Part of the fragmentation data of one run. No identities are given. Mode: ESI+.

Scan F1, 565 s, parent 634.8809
ions <- data.frame(mz = c(158.9666, 226.9530, 294.9385, 328.1044, 350.1980, 362.8422, 371.1610, 438.4935, 535.4794, 545.4265),
  i = c(27.2, 100.0, 16.3, 16.3, 15.7, 22.1, 15.4, 19.9, 16.6, 15.7))

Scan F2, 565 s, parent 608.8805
ions <- data.frame(mz = c(184.8901, 200.9529, 226.9529, 239.1626, 249.1818, 251.1270, 252.8741, 336.9246, 347.1952, 606.4039),
  i = c(21.9, 100.0, 18.8, 19.6, 23.1, 18.1, 45.0, 34.6, 19.2, 20.4))

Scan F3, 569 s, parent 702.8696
ions <- data.frame(mz = c(158.9657, 179.1381, 226.9516, 228.9500, 243.9431, 294.9445, 333.2269, 362.9246, 439.2416, 531.8676),
  i = c(30.0, 17.1, 100.0, 14.8, 13.7, 17.9, 17.1, 47.3, 16.5, 17.9))

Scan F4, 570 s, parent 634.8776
ions <- data.frame(mz = c(158.9635, 226.9535, 228.9532, 294.9453, 371.0712, 413.9409, 430.2707, 523.4611, 536.4630, 556.8143),
  i = c(48.9, 100.0, 17.2, 19.1, 17.2, 20.1, 17.2, 19.4, 17.9, 21.3))

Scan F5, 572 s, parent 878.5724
ions <- data.frame(mz = c(150.1202, 184.0723, 226.9535, 344.8503, 404.8887, 472.8968, 476.8693, 507.8655, 508.8796, 878.5602),
  i = c(23.0, 100.0, 31.8, 18.6, 18.9, 20.8, 19.8, 17.9, 20.8, 31.4))

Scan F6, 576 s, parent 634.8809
ions <- data.frame(mz = c(133.0496, 158.9625, 226.9518, 227.9505, 247.9792, 294.9391, 337.9415, 513.4744, 548.4641, 581.3250),
  i = c(11.3, 33.3, 100.0, 15.8, 10.7, 18.9, 10.9, 10.9, 11.3, 10.9))

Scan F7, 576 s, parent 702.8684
ions <- data.frame(mz = c(158.9668, 193.1965, 200.9517, 226.9535, 227.9549, 245.1511, 281.0956, 362.9262, 641.5301, 645.4881),
  i = c(12.5, 10.3, 20.0, 100.0, 11.0, 10.7, 15.1, 28.3, 10.3, 14.0))

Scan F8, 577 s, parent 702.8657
ions <- data.frame(mz = c(158.9654, 208.9467, 226.9542, 228.9529, 238.9012, 311.2576, 362.9288, 367.1769, 472.1682, 641.5627),
  i = c(61.6, 17.3, 100.0, 18.3, 18.7, 29.1, 34.3, 17.3, 17.3, 17.7))

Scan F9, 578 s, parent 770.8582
ions <- data.frame(mz = c(184.0775, 216.9297, 217.0499, 226.9528, 227.9572, 294.9398, 362.9287, 429.2003, 430.9114, 522.8220),
  i = c(87.0, 15.9, 15.7, 100.0, 17.6, 30.8, 45.9, 17.3, 23.0, 18.9))

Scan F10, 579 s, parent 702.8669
ions <- data.frame(mz = c(200.9525, 216.9238, 226.9531, 228.9574, 294.9359, 295.9479, 305.1678, 343.0804, 362.9272, 656.5041),
  i = c(17.0, 17.3, 100.0, 22.8, 20.6, 16.4, 17.0, 18.9, 32.0, 16.7))

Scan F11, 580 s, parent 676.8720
ions <- data.frame(mz = c(200.9529, 226.9551, 270.9731, 276.2660, 320.8737, 336.9277, 393.2953, 502.9063, 543.8568, 673.5784),
  i = c(100.0, 62.2, 19.9, 21.1, 18.0, 30.0, 24.3, 25.2, 19.2, 19.6))

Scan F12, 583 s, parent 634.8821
ions <- data.frame(mz = c(119.0583, 120.9660, 158.9625, 226.9539, 276.8968, 285.0328, 362.9261, 363.9273, 407.2629, 633.1388),
  i = c(20.1, 13.6, 21.7, 100.0, 16.6, 16.6, 22.2, 14.7, 16.3, 15.2))

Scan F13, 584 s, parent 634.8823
ions <- data.frame(mz = c(150.9759, 158.9684, 180.0809, 192.9375, 226.9534, 252.8872, 275.2023, 279.1019, 294.9457, 531.4538),
  i = c(17.0, 26.1, 16.5, 13.9, 100.0, 14.2, 17.5, 14.2, 13.9, 14.7))

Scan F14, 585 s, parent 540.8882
ions <- data.frame(mz = c(184.8850, 200.9531, 225.1164, 226.9655, 253.1436, 258.9905, 472.7527, 480.8354, 511.8593, 539.3314),
  i = c(16.1, 100.0, 16.1, 25.2, 20.5, 17.3, 18.3, 17.0, 20.8, 22.1))

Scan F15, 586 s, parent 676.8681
ions <- data.frame(mz = c(200.9533, 226.9512, 265.9614, 268.9373, 268.9590, 336.9223, 341.0273, 405.1280, 456.8357, 538.3400),
  i = c(100.0, 31.2, 36.6, 19.6, 19.2, 43.2, 18.6, 20.2, 20.8, 21.1))

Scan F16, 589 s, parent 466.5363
ions <- data.frame(mz = c(128.9497, 177.0934, 205.0206, 271.3290, 328.0854, 337.3419, 361.0844, 399.3225, 464.3803, 466.5322),
  i = c(15.1, 12.8, 20.1, 17.4, 13.8, 14.5, 19.4, 15.1, 12.8, 100.0))

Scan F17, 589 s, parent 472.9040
ions <- data.frame(mz = c(107.0847, 132.9648, 135.0039, 151.1122, 158.9594, 200.9530, 268.8498, 305.2467, 311.1371, 454.3228),
  i = c(32.8, 28.6, 50.5, 22.9, 22.9, 100.0, 27.1, 25.0, 27.1, 26.0))

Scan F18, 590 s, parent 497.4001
ions <- data.frame(mz = c(123.0436, 135.0775, 137.0577, 151.1440, 158.9637, 159.9722, 226.9536, 294.9377, 344.2821, 497.3940),
  i = c(3.2, 3.3, 3.1, 3.0, 27.2, 4.4, 19.3, 6.7, 3.7, 100.0))

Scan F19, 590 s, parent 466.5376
ions <- data.frame(mz = c(106.9653, 123.0414, 129.9868, 155.1485, 209.0726, 251.2021, 339.2088, 420.7231, 432.9507, 466.5335),
  i = c(18.0, 14.2, 15.0, 16.0, 14.5, 16.5, 16.2, 16.0, 14.7, 100.0))

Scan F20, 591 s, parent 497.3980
ions <- data.frame(mz = c(90.9767, 158.9647, 226.9512, 294.9405, 305.1812, 371.2596, 381.8049, 408.7799, 433.2123, 497.3945),
  i = c(9.9, 78.1, 36.7, 11.2, 7.3, 6.4, 7.0, 6.5, 6.5, 100.0))

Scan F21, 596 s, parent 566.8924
ions <- data.frame(mz = c(135.0754, 158.9653, 184.8900, 226.9518, 235.1277, 252.8865, 294.9389, 303.2270, 352.1556, 564.4074),
  i = c(14.9, 78.6, 23.8, 100.0, 17.0, 14.9, 18.5, 16.7, 17.6, 17.6))

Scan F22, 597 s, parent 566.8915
ions <- data.frame(mz = c(107.9681, 158.9647, 226.9522, 294.9513, 302.7974, 305.1986, 337.2073, 437.2604, 447.2167, 565.3203),
  i = c(9.9, 66.6, 100.0, 10.4, 9.4, 8.5, 10.3, 9.7, 7.9, 8.5))

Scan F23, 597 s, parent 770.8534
ions <- data.frame(mz = c(158.9629, 184.0729, 200.9554, 226.9524, 289.1815, 294.9377, 362.9311, 430.9150, 512.2632, 631.3397),
  i = c(25.0, 19.8, 10.5, 100.0, 11.9, 15.4, 26.0, 23.7, 11.0, 11.2))

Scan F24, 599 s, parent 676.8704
ions <- data.frame(mz = c(129.9846, 150.1230, 200.9507, 226.9534, 320.8694, 336.9285, 401.2458, 404.9058, 582.8826, 674.4358),
  i = c(15.0, 16.7, 100.0, 26.9, 19.5, 35.8, 14.5, 19.0, 15.5, 17.5))

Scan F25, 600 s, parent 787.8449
ions <- data.frame(mz = c(226.9509, 243.0497, 243.9441, 294.9371, 310.9317, 393.3011, 446.8864, 446.9304, 447.8950, 729.4947),
  i = c(100.0, 19.6, 28.2, 19.2, 20.5, 29.2, 29.2, 18.9, 27.6, 45.8))

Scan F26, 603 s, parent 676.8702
ions <- data.frame(mz = c(139.0406, 200.9537, 202.9542, 226.9520, 249.1591, 268.9380, 336.9307, 404.9376, 424.8683, 529.4575),
  i = c(16.6, 100.0, 19.1, 49.1, 18.6, 24.3, 21.1, 15.7, 16.6, 16.9))

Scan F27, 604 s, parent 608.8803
ions <- data.frame(mz = c(150.1327, 177.1014, 200.9538, 201.9579, 226.9510, 235.1227, 240.9164, 268.9608, 270.8604, 605.5254),
  i = c(14.9, 18.6, 100.0, 14.9, 28.8, 14.7, 16.5, 20.4, 16.2, 27.2))

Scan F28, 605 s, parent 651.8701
ions <- data.frame(mz = c(107.9646, 158.9670, 174.9401, 200.9394, 226.9544, 243.9394, 293.1338, 405.2340, 447.1318, 508.8583),
  i = c(30.6, 48.7, 22.3, 20.7, 100.0, 31.5, 18.5, 21.7, 17.8, 17.2))

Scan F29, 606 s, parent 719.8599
ions <- data.frame(mz = c(158.9629, 184.0865, 226.9526, 235.1529, 243.9459, 245.1415, 294.9442, 296.9928, 310.9191, 362.9277),
  i = c(13.9, 12.6, 100.0, 13.3, 23.8, 14.4, 13.9, 13.3, 15.7, 15.5))

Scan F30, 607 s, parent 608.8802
ions <- data.frame(mz = c(200.9534, 201.9545, 226.9464, 265.9710, 272.9179, 336.9266, 390.9203, 544.1848, 605.4149, 607.3607),
  i = c(100.0, 12.0, 24.0, 13.6, 12.2, 21.8, 12.5, 12.7, 13.8, 13.6))

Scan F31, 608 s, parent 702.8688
ions <- data.frame(mz = c(170.1166, 226.9535, 234.9097, 294.9387, 296.9632, 362.9229, 364.9225, 598.5393, 650.7796, 699.4724),
  i = c(15.4, 100.0, 11.5, 26.7, 13.1, 28.7, 11.9, 11.9, 11.9, 12.5))

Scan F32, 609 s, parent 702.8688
ions <- data.frame(mz = c(158.9628, 226.9519, 227.9479, 243.9410, 244.9896, 281.1028, 294.9417, 298.8211, 309.1224, 362.9303),
  i = c(10.7, 100.0, 11.2, 8.5, 8.0, 8.0, 15.6, 7.2, 7.0, 13.0))

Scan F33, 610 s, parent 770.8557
ions <- data.frame(mz = c(184.0708, 226.9516, 294.9407, 329.2441, 336.9259, 362.9243, 409.2950, 496.8455, 499.8132, 661.5557),
  i = c(13.8, 100.0, 39.9, 14.0, 14.3, 46.3, 19.2, 17.5, 14.5, 14.0))

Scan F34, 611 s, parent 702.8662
ions <- data.frame(mz = c(158.9608, 218.9205, 226.9508, 227.9537, 249.1115, 281.8966, 294.9441, 298.0053, 362.9251, 430.8323),
  i = c(17.3, 17.8, 100.0, 30.2, 16.3, 17.3, 57.9, 15.0, 20.9, 21.4))

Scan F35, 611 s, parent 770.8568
ions <- data.frame(mz = c(158.9647, 226.9508, 294.9392, 362.9272, 399.2184, 430.9143, 431.9236, 434.2802, 567.8859, 588.8627),
  i = c(14.1, 100.0, 32.5, 47.9, 15.0, 21.2, 10.9, 11.8, 10.7, 11.2))

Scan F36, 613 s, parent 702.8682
ions <- data.frame(mz = c(158.9629, 226.9519, 227.9423, 294.9422, 313.0137, 362.9217, 430.3983, 468.3460, 504.8603, 649.7510),
  i = c(13.5, 100.0, 13.5, 13.7, 16.4, 39.7, 17.2, 14.5, 17.2, 16.2))

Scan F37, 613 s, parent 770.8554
ions <- data.frame(mz = c(107.9656, 158.9621, 168.9988, 184.0722, 226.9504, 256.9716, 362.9269, 411.1031, 430.9114, 498.9083),
  i = c(15.0, 26.6, 14.0, 25.4, 100.0, 15.0, 35.4, 13.3, 34.1, 20.8))

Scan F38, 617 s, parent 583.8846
ions <- data.frame(mz = c(132.9867, 176.9587, 226.9513, 243.9413, 319.1573, 379.9147, 382.0749, 430.9247, 437.2104, 493.8646),
  i = c(18.3, 23.2, 100.0, 52.0, 22.2, 46.4, 20.3, 23.9, 19.0, 19.0))

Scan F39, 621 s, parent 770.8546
ions <- data.frame(mz = c(145.9632, 158.9672, 218.9242, 226.9495, 294.9418, 342.9030, 362.9286, 457.8427, 572.8499, 701.4276),
  i = c(19.1, 28.7, 20.1, 84.3, 37.4, 19.1, 100.0, 18.2, 22.2, 20.4))

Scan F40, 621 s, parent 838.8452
ions <- data.frame(mz = c(226.9511, 229.1378, 327.1171, 362.9256, 430.9139, 431.9251, 444.8714, 497.1961, 498.9022, 566.8860),
  i = c(100.0, 15.5, 13.6, 49.4, 66.4, 22.1, 14.4, 12.0, 14.8, 22.1))

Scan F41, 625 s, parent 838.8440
ions <- data.frame(mz = c(226.9533, 294.9403, 362.9296, 427.8537, 430.9172, 462.8828, 498.8940, 507.0648, 599.0353, 796.5113),
  i = c(100.0, 61.8, 77.2, 20.5, 49.6, 14.7, 37.0, 14.9, 15.7, 16.7))

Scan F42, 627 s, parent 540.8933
ions <- data.frame(mz = c(132.9829, 158.9630, 181.9515, 184.8866, 194.0824, 200.9503, 203.0730, 226.9406, 227.9606, 268.9995),
  i = c(12.7, 20.3, 11.2, 11.2, 11.6, 100.0, 11.4, 14.1, 12.7, 13.1))

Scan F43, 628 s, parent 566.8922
ions <- data.frame(mz = c(90.9725, 148.0134, 158.9626, 167.0510, 226.9510, 228.9529, 294.9346, 330.2002, 365.1561, 499.3304),
  i = c(8.9, 7.7, 35.9, 7.7, 100.0, 9.0, 14.5, 10.2, 8.3, 8.6))

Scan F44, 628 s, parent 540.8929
ions <- data.frame(mz = c(173.0771, 200.9514, 201.9552, 205.0370, 262.9848, 270.9676, 336.9299, 347.1709, 408.2751, 441.3376),
  i = c(10.7, 100.0, 12.2, 12.2, 11.3, 11.7, 11.3, 15.9, 10.9, 12.6))

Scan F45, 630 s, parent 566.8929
ions <- data.frame(mz = c(113.1297, 129.9844, 158.9645, 161.0234, 220.1237, 226.9539, 294.9364, 299.3021, 322.8539, 505.1651),
  i = c(8.9, 9.3, 50.1, 13.0, 8.9, 100.0, 10.5, 8.8, 8.9, 10.0))

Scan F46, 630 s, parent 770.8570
ions <- data.frame(mz = c(158.9617, 200.9534, 226.9524, 243.9465, 294.9386, 362.9294, 363.9166, 379.1928, 430.9165, 431.9527),
  i = c(12.5, 8.5, 100.0, 8.5, 19.0, 32.3, 9.1, 8.7, 26.9, 11.2))

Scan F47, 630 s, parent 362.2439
ions <- data.frame(mz = c(119.0844, 147.1240, 158.9655, 167.0565, 198.1207, 225.1091, 226.9402, 230.0599, 240.0527, 362.2444),
  i = c(17.3, 13.1, 46.5, 14.4, 21.2, 17.0, 14.4, 18.9, 36.5, 100.0))

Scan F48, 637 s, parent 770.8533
ions <- data.frame(mz = c(158.9664, 216.9231, 226.9510, 227.9509, 294.9387, 362.9287, 363.9325, 430.9159, 553.4485, 556.8386),
  i = c(17.3, 30.0, 100.0, 17.0, 38.0, 42.3, 15.7, 29.3, 14.6, 15.2))

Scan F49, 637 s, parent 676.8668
ions <- data.frame(mz = c(200.9533, 226.9539, 268.9348, 270.9751, 271.9829, 336.9268, 336.9627, 401.9674, 404.9133, 472.8980),
  i = c(33.4, 32.7, 12.9, 15.9, 15.9, 100.0, 15.4, 12.2, 58.2, 25.2))

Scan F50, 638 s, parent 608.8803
ions <- data.frame(mz = c(129.9886, 135.0036, 158.9641, 200.9538, 226.9518, 226.9850, 243.9402, 267.9690, 270.9758, 336.9281),
  i = c(15.2, 17.0, 25.5, 100.0, 14.7, 15.2, 17.2, 16.0, 24.5, 16.7))

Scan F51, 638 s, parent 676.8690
ions <- data.frame(mz = c(200.9509, 208.9514, 226.9508, 336.9265, 362.9288, 404.9146, 426.0539, 437.8666, 472.9103, 474.9963),
  i = c(43.3, 12.7, 29.1, 100.0, 25.8, 49.8, 13.1, 13.1, 20.9, 12.7))

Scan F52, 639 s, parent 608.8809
ions <- data.frame(mz = c(200.9536, 216.9350, 226.9502, 263.1602, 265.9602, 268.9349, 270.9801, 336.9242, 404.9178, 437.1351),
  i = c(100.0, 13.5, 26.5, 12.0, 11.6, 16.6, 18.4, 47.0, 13.7, 11.6))

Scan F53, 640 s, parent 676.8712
ions <- data.frame(mz = c(135.0030, 135.0753, 200.9551, 226.9479, 249.1593, 265.9658, 268.9355, 270.9851, 294.9406, 336.9371),
  i = c(27.8, 21.0, 100.0, 45.0, 22.0, 21.3, 50.9, 22.3, 24.4, 25.4))

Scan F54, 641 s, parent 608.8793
ions <- data.frame(mz = c(135.0034, 139.0663, 200.9526, 226.0867, 226.9513, 229.1131, 325.1683, 336.9226, 472.9103, 577.3824),
  i = c(14.8, 15.5, 100.0, 16.0, 31.1, 13.9, 13.4, 25.4, 13.4, 13.6))

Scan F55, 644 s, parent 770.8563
ions <- data.frame(mz = c(158.9633, 226.9518, 228.9537, 258.9125, 294.9379, 362.9284, 430.9064, 431.9264, 498.8918, 624.8647),
  i = c(27.0, 100.0, 10.3, 10.1, 28.5, 62.3, 18.6, 13.9, 10.3, 10.3))

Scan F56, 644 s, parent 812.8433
ions <- data.frame(mz = c(216.9232, 226.9496, 238.0860, 243.9449, 336.9173, 401.9517, 472.9090, 540.8890, 695.9644, 787.8525),
  i = c(18.2, 42.6, 27.0, 17.0, 30.7, 16.8, 100.0, 30.4, 23.3, 18.8))

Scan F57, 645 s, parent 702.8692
ions <- data.frame(mz = c(158.9661, 226.9511, 227.9530, 228.9532, 268.9701, 294.9387, 295.9373, 362.9279, 430.9113, 498.8954),
  i = c(28.9, 100.0, 8.9, 9.4, 9.2, 35.9, 9.2, 27.8, 22.2, 8.8))

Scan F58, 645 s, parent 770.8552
ions <- data.frame(mz = c(158.9634, 226.9504, 228.9502, 294.9370, 362.9247, 383.8963, 413.2625, 430.9098, 565.4460, 700.4749),
  i = c(22.1, 100.0, 9.2, 33.4, 30.2, 9.6, 14.3, 22.0, 11.6, 9.5))

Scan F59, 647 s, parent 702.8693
ions <- data.frame(mz = c(226.9497, 262.1589, 294.9387, 295.9444, 362.9240, 363.9373, 430.9084, 449.3586, 496.8202, 603.5359),
  i = c(100.0, 5.1, 11.8, 5.8, 25.0, 6.3, 5.2, 6.5, 5.2, 5.4))

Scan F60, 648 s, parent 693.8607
ions <- data.frame(mz = c(135.0026, 200.9487, 216.9237, 226.9532, 294.9428, 295.9451, 353.9171, 421.8878, 421.9205, 691.3683),
  i = c(15.0, 25.9, 38.5, 100.0, 16.0, 14.2, 17.4, 14.4, 16.3, 15.0))

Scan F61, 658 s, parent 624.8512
ions <- data.frame(mz = c(123.0440, 158.9655, 200.9544, 216.9243, 226.9544, 227.9750, 235.0899, 294.9502, 573.7751, 622.3916),
  i = c(14.9, 25.4, 44.8, 42.4, 100.0, 15.6, 13.3, 13.7, 14.2, 14.2))

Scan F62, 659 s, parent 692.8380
ions <- data.frame(mz = c(158.9619, 200.9552, 216.9239, 218.9164, 226.9514, 284.9154, 294.9387, 336.9225, 352.8985, 690.5745),
  i = c(24.7, 52.2, 37.5, 44.6, 100.0, 21.2, 26.9, 35.3, 31.7, 21.2))

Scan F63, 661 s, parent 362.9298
ions <- data.frame(mz = c(90.9797, 107.1004, 158.9630, 184.8910, 226.9503, 231.0586, 232.0520, 240.0530, 242.0527, 293.2066),
  i = c(12.9, 11.1, 100.0, 12.5, 18.8, 11.3, 11.1, 11.7, 12.7, 11.1))

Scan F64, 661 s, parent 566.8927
ions <- data.frame(mz = c(90.9740, 135.0002, 158.0212, 158.9638, 159.9641, 226.9495, 227.9563, 228.9761, 521.3840, 564.3503),
  i = c(12.4, 8.3, 8.1, 100.0, 8.1, 86.7, 14.7, 7.6, 8.1, 9.4))

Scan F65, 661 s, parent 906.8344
ions <- data.frame(mz = c(158.9619, 226.9492, 362.9262, 363.9236, 430.9138, 431.9047, 462.8687, 498.9005, 566.8891, 634.8773),
  i = c(26.2, 100.0, 52.1, 19.2, 73.0, 19.5, 20.6, 57.4, 29.8, 21.2))

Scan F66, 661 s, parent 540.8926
ions <- data.frame(mz = c(129.9836, 132.9859, 135.0029, 158.9618, 200.9497, 201.9544, 234.1303, 336.9156, 362.9258, 395.2142),
  i = c(29.0, 14.9, 18.2, 29.0, 100.0, 19.4, 14.9, 16.4, 17.6, 15.5))

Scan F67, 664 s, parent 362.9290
ions <- data.frame(mz = c(107.9660, 121.1042, 158.9651, 179.1334, 192.1414, 193.0169, 226.9464, 230.0814, 232.0535, 240.0503),
  i = c(50.0, 38.1, 100.0, 27.6, 32.8, 28.1, 41.0, 26.7, 28.1, 29.1))

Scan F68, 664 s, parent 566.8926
ions <- data.frame(mz = c(86.9374, 127.1077, 158.9651, 226.9512, 227.9513, 228.9538, 298.9206, 407.2880, 439.1429, 536.3214),
  i = c(8.9, 8.8, 69.5, 100.0, 11.3, 11.4, 7.9, 8.8, 8.0, 8.5))

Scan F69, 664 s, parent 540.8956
ions <- data.frame(mz = c(135.0017, 158.9627, 200.9532, 201.9575, 226.9426, 336.2245, 366.9128, 403.1776, 539.2797, 539.3661),
  i = c(28.3, 17.9, 100.0, 14.8, 17.9, 15.7, 21.4, 17.3, 14.8, 17.6))

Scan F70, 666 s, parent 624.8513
ions <- data.frame(mz = c(95.0863, 147.1196, 200.9532, 201.9605, 216.9253, 218.9140, 226.9511, 286.9015, 336.9244, 352.8960),
  i = c(19.9, 19.3, 52.4, 39.9, 56.6, 33.4, 100.0, 19.3, 36.3, 25.1))

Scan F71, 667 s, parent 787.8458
ions <- data.frame(mz = c(158.9621, 226.9517, 243.9423, 288.2042, 378.9161, 379.9102, 394.8774, 446.8993, 447.8960, 586.5583),
  i = c(44.3, 100.0, 33.9, 24.8, 36.5, 30.6, 21.8, 29.6, 22.5, 28.7))

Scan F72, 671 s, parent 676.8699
ions <- data.frame(mz = c(200.9540, 226.9486, 237.1168, 270.9753, 336.9249, 404.9120, 427.8480, 430.9181, 472.9077, 540.4637),
  i = c(20.0, 29.5, 16.2, 16.4, 100.0, 31.9, 16.7, 22.1, 49.3, 14.5))

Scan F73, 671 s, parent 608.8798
ions <- data.frame(mz = c(150.1256, 200.9519, 226.9566, 265.9643, 270.9832, 314.1673, 336.9275, 388.2104, 423.2377, 430.0903),
  i = c(10.3, 100.0, 16.3, 15.4, 14.3, 10.0, 16.0, 11.4, 9.7, 9.7))

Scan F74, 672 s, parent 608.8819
ions <- data.frame(mz = c(134.9997, 135.0475, 158.9646, 200.9537, 226.9543, 270.9795, 293.1818, 310.9374, 336.9201, 336.9457),
  i = c(23.5, 14.9, 12.2, 100.0, 24.4, 30.0, 14.9, 14.0, 13.8, 12.0))

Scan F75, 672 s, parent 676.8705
ions <- data.frame(mz = c(200.9564, 226.9526, 245.9405, 336.9301, 379.2440, 381.3203, 404.9149, 472.9048, 473.0237, 540.8688),
  i = c(28.1, 56.5, 18.5, 100.0, 19.9, 24.0, 82.5, 49.3, 20.5, 19.9))

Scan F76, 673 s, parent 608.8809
ions <- data.frame(mz = c(129.9893, 158.9676, 200.9538, 203.0737, 226.9467, 305.9536, 336.9319, 395.3009, 405.2949, 406.8750),
  i = c(19.1, 15.5, 100.0, 15.1, 36.1, 15.8, 49.4, 18.2, 17.6, 16.4))

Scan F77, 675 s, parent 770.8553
ions <- data.frame(mz = c(158.9664, 226.9513, 261.0942, 294.9369, 362.9227, 371.8959, 404.9089, 420.8979, 430.9123, 514.8908),
  i = c(16.6, 100.0, 11.4, 24.0, 60.5, 10.4, 16.1, 9.6, 27.3, 9.6))

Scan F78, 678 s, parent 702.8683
ions <- data.frame(mz = c(90.9747, 158.9668, 200.9491, 211.0860, 226.9528, 291.9288, 294.9392, 362.9268, 430.9104, 456.8461),
  i = c(6.4, 18.7, 9.4, 8.0, 100.0, 6.6, 16.9, 21.6, 11.3, 6.4))

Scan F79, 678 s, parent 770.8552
ions <- data.frame(mz = c(158.9614, 202.9627, 226.9514, 227.9557, 294.9373, 362.9280, 430.9167, 432.9259, 498.9014, 514.9053),
  i = c(27.9, 10.7, 100.0, 10.9, 30.5, 75.9, 20.5, 12.8, 10.7, 13.5))

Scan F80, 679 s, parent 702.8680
ions <- data.frame(mz = c(158.9627, 159.9650, 226.9521, 228.9582, 249.1691, 294.9391, 362.9305, 430.9186, 431.8426, 700.6568),
  i = c(13.6, 11.0, 100.0, 8.7, 8.1, 19.6, 27.6, 18.4, 7.4, 9.2))

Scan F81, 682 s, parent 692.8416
ions <- data.frame(mz = c(90.9741, 175.9528, 200.9505, 216.9211, 226.9501, 227.9644, 336.9293, 352.8924, 362.9243, 689.9564),
  i = c(19.1, 15.7, 25.1, 27.5, 100.0, 18.1, 17.5, 23.8, 22.8, 17.3))

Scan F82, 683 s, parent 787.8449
ions <- data.frame(mz = c(226.9509, 294.9362, 336.9285, 337.9265, 379.2702, 379.9149, 447.9983, 556.8594, 732.5316, 781.5272),
  i = c(100.0, 33.9, 32.9, 19.0, 20.9, 19.0, 21.2, 20.6, 18.4, 18.0))

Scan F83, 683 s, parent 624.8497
ions <- data.frame(mz = c(158.9611, 200.9504, 216.9193, 217.0811, 217.9362, 226.9504, 270.9943, 285.9374, 373.8674, 559.4755),
  i = c(22.8, 33.8, 24.5, 14.7, 14.2, 100.0, 19.1, 15.7, 12.3, 13.0))

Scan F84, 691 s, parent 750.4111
ions <- data.frame(mz = c(216.9180, 226.9482, 227.9485, 379.9098, 393.3116, 709.3778, 710.3778, 711.3806, 712.3842, 748.5508),
  i = c(22.9, 47.7, 24.5, 21.4, 21.4, 100.0, 88.2, 50.8, 27.6, 30.0))

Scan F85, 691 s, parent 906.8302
ions <- data.frame(mz = c(158.9652, 203.0726, 226.9516, 294.9278, 362.9287, 414.8682, 430.9116, 464.8765, 498.8980, 634.8676),
  i = c(21.9, 13.4, 60.3, 20.2, 77.1, 14.4, 100.0, 13.8, 23.6, 27.6))

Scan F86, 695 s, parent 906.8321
ions <- data.frame(mz = c(158.9622, 226.9527, 294.9342, 362.9276, 430.9170, 431.9291, 498.9005, 549.8877, 566.8878, 740.3110),
  i = c(31.0, 53.3, 22.0, 54.5, 73.5, 21.8, 100.0, 19.5, 21.3, 16.2))

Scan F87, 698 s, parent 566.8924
ions <- data.frame(mz = c(156.9506, 158.9642, 200.9458, 226.9515, 227.9555, 263.2563, 292.1221, 294.9385, 311.2314, 323.2150),
  i = c(8.1, 55.7, 8.0, 100.0, 20.6, 9.6, 8.0, 11.6, 7.5, 8.3))

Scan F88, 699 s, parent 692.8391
ions <- data.frame(mz = c(160.9686, 177.1141, 200.9519, 216.9227, 218.9182, 226.9500, 294.9380, 301.1394, 362.9212, 420.8972),
  i = c(17.0, 18.0, 41.7, 39.3, 17.5, 100.0, 19.3, 16.2, 19.3, 16.5))

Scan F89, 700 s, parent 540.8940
ions <- data.frame(mz = c(132.9877, 135.0033, 158.9623, 174.9494, 177.1093, 197.9780, 200.9534, 221.1733, 226.9512, 270.9782),
  i = c(15.3, 39.1, 18.4, 13.5, 15.1, 14.2, 100.0, 15.3, 26.3, 14.2))

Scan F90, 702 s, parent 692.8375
ions <- data.frame(mz = c(129.9821, 158.9632, 200.9518, 216.9193, 219.9200, 221.1080, 226.9536, 350.1966, 352.8965, 354.8948),
  i = c(21.1, 33.8, 36.0, 28.4, 20.8, 18.6, 100.0, 19.2, 25.2, 30.9))

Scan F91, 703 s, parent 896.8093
ions <- data.frame(mz = c(158.9630, 217.9335, 226.9516, 362.9210, 366.9054, 422.8764, 430.9075, 489.8865, 490.8576, 556.8568),
  i = c(22.1, 21.7, 100.0, 28.3, 19.3, 26.2, 24.5, 26.6, 19.7, 21.4))

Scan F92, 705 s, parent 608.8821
ions <- data.frame(mz = c(134.9984, 181.0476, 200.9520, 213.0939, 226.9518, 270.9760, 284.2919, 313.1016, 336.9215, 346.3186),
  i = c(17.7, 11.9, 100.0, 13.0, 30.7, 12.8, 14.5, 11.7, 28.4, 12.4))

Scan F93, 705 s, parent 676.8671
ions <- data.frame(mz = c(135.0027, 158.9632, 200.9511, 226.9530, 246.9267, 265.9656, 270.9723, 294.9312, 336.9226, 365.0155),
  i = c(27.7, 26.1, 100.0, 55.2, 15.8, 15.5, 23.9, 16.0, 27.7, 22.3))

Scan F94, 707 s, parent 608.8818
ions <- data.frame(mz = c(135.0239, 158.9639, 162.9431, 200.9527, 226.9492, 268.9395, 270.9692, 294.9485, 336.9251, 363.1398),
  i = c(8.6, 16.4, 9.4, 100.0, 39.5, 8.7, 8.0, 9.8, 22.0, 9.8))

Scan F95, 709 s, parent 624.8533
ions <- data.frame(mz = c(216.9194, 218.9230, 226.9513, 243.9209, 284.9070, 294.9384, 353.9066, 375.3377, 420.8715, 578.3276),
  i = c(56.6, 24.3, 100.0, 20.9, 32.3, 29.7, 42.2, 20.9, 41.1, 23.6))

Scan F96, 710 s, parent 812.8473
ions <- data.frame(mz = c(150.1292, 151.1315, 226.9492, 336.9319, 362.9269, 404.9166, 430.9082, 540.8900, 608.8849, 676.8704),
  i = c(100.0, 25.4, 50.0, 24.6, 27.5, 25.7, 37.9, 37.6, 54.4, 26.6))

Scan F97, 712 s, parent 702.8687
ions <- data.frame(mz = c(158.9657, 226.9537, 264.9329, 294.9408, 353.9059, 360.9303, 362.9310, 364.9264, 430.9189, 610.8817),
  i = c(15.9, 100.0, 6.1, 18.1, 6.3, 6.4, 14.0, 6.1, 15.2, 7.4))

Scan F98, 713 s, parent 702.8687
ions <- data.frame(mz = c(158.9611, 193.0886, 200.9461, 216.9182, 226.9520, 294.9384, 362.9271, 383.0588, 430.9153, 498.9716),
  i = c(30.7, 5.0, 5.0, 5.8, 100.0, 13.3, 29.2, 5.3, 12.1, 5.3))

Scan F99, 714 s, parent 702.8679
ions <- data.frame(mz = c(158.9622, 190.0475, 226.9523, 243.9434, 294.9395, 362.9269, 363.9243, 405.0572, 430.9131, 433.0826),
  i = c(7.0, 6.0, 100.0, 5.4, 21.8, 20.6, 5.5, 6.0, 9.7, 6.4))

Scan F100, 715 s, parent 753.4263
ions <- data.frame(mz = c(115.0791, 158.9628, 226.9529, 265.9661, 472.8927, 685.4314, 686.4314, 687.4403, 709.3813, 712.3634),
  i = c(26.5, 31.5, 78.8, 21.2, 21.5, 100.0, 53.9, 28.0, 23.4, 25.2))

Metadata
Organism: Acropora yongei
MS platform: maXis
Preparation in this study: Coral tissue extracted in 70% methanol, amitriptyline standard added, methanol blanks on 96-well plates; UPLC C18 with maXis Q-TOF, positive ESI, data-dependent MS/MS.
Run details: material: coral tissue extract; method: C18 UPLC, positive ESI, maXis Q-TOF; extract: 70% methanol
Project: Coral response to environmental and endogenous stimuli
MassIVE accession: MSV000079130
